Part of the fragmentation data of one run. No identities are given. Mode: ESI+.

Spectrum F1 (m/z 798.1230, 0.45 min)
mz = np.array([623.0333,622.0286,178.1045,177.1020,161.0791,160.0755])
intensity = np.array([3,20,3,20,13,100])

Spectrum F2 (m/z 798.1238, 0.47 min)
mz = np.array([623.0305,622.0341,178.1054,177.1023,161.0790,160.0761])
intensity = np.array([2,19,3,19,13,100])

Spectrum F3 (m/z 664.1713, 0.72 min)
mz = np.array([664.1699,623.0331,622.0316,568.1946,567.2004,566.1964,437.1512,293.1001,259.1100,177.0331])
intensity = np.array([19,10,100,9,12,49,37,14,8,11])

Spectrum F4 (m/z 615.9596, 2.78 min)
mz = np.array([558.0134,540.0051,477.9930,475.9995,455.9895,413.9768,393.9702,371.9738,331.9529,287.9486])
intensity = np.array([40,100,21,25,19,33,30,15,24,15])

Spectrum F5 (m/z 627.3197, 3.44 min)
mz = np.array([627.3193,625.0375,624.0337,623.0273,569.3105,542.0098,541.0106,479.9881,477.9991,393.9712])
intensity = np.array([83,15,100,6,4,12,5,4,8,3])

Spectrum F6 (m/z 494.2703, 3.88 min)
mz = np.array([494.2700,492.2672,491.7646,491.2597,350.2405,207.0511,177.1080,133.0838])
intensity = np.array([100,10,15,39,8,5,7,10])

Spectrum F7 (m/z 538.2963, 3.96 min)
mz = np.array([538.2950,536.2851,535.7899,535.2877,144.0762,133.0886,89.0586])
intensity = np.array([100,8,8,14,5,7,3])

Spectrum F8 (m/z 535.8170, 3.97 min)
mz = np.array([177.1097,148.0047,144.0773,133.0863])
intensity = np.array([100,83,78,65])

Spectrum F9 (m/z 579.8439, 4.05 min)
mz = np.array([133.0868,129.1022,89.0609])
intensity = np.array([100,31,34])

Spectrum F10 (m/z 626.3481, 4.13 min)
mz = np.array([626.3459,624.0344,623.0314,622.0295,559.0215,542.0120,541.0092,540.0078,478.9916,477.0005])
intensity = np.array([4,29,100,6,5,3,10,2,3,2])

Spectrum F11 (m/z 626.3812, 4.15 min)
mz = np.array([624.0352,623.0319,622.0300,559.0206,541.0078,540.0099,478.9967,476.9984,394.9749])
intensity = np.array([28,100,5,4,11,2,3,2,3])

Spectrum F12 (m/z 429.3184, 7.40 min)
mz = np.array([429.3188,355.2186,311.2966])
intensity = np.array([100,14,6])

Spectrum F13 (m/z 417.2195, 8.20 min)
mz = np.array([415.2188,399.2025,327.2233,326.2193,325.2167,116.9851,98.9760])
intensity = np.array([2,2,3,24,100,2,6])

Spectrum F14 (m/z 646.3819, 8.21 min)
mz = np.array([367.2265,326.2200,325.2166,262.1517,261.1487,218.1259,217.1223,177.0915,175.1113,161.0597])
intensity = np.array([5,18,93,9,57,17,100,5,5,22])

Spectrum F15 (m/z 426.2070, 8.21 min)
mz = np.array([358.0729,342.0946,340.0897,339.0974,338.0966,327.2262,326.2198,325.2165,309.1851,175.1111])
intensity = np.array([5,4,3,5,16,3,30,100,3,4])

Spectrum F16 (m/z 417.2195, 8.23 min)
mz = np.array([415.2134,327.2182,326.2208,325.2167,175.1126,98.9781])
intensity = np.array([4,4,25,100,7,4])

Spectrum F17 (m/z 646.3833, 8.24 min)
mz = np.array([367.2254,326.2217,325.2168,262.1508,261.1476,218.1246,217.1221,205.0854,175.1128,161.0600])
intensity = np.array([5,21,100,7,52,10,93,5,9,23])

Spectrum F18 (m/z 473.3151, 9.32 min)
mz = np.array([418.2604,417.2550,363.2021,362.1960,361.1931,306.1319,305.1304,249.0680])
intensity = np.array([9,18,3,18,100,9,53,27])

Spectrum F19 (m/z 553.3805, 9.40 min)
mz = np.array([553.3807,551.6324,550.6293,298.3489,282.2802])
intensity = np.array([62,55,100,7,6])

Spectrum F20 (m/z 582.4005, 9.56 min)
mz = np.array([582.4028,558.0156,455.9885])
intensity = np.array([100,5,2])

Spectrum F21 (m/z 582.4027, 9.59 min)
mz = np.array([582.4033,558.0205])
intensity = np.array([100,7])

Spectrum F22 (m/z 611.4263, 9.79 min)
mz = np.array([611.9250,611.4247])
intensity = np.array([89,100])

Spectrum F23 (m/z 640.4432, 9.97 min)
mz = np.array([640.4454,283.2621])
intensity = np.array([100,3])

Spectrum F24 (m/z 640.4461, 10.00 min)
mz = np.array([640.9444,640.4452,639.4137])
intensity = np.array([72,100,3])

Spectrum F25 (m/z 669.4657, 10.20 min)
mz = np.array([669.6254,669.4656])
intensity = np.array([4,100])

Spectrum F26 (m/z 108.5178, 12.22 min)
mz = np.array([101.9461,99.9494,97.0107,90.9479,88.0045,87.0043,72.9391,57.9383])
intensity = np.array([15,100,39,29,32,41,37,46])

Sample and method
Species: Mus musculus
MS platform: impact
Study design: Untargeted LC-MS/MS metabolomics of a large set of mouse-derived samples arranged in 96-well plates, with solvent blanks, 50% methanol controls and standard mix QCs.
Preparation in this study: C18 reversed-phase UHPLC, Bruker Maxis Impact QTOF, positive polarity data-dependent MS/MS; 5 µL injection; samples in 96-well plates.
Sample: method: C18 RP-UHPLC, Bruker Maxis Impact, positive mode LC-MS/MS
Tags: GNPS, Metabolomics, mus musculus
Repository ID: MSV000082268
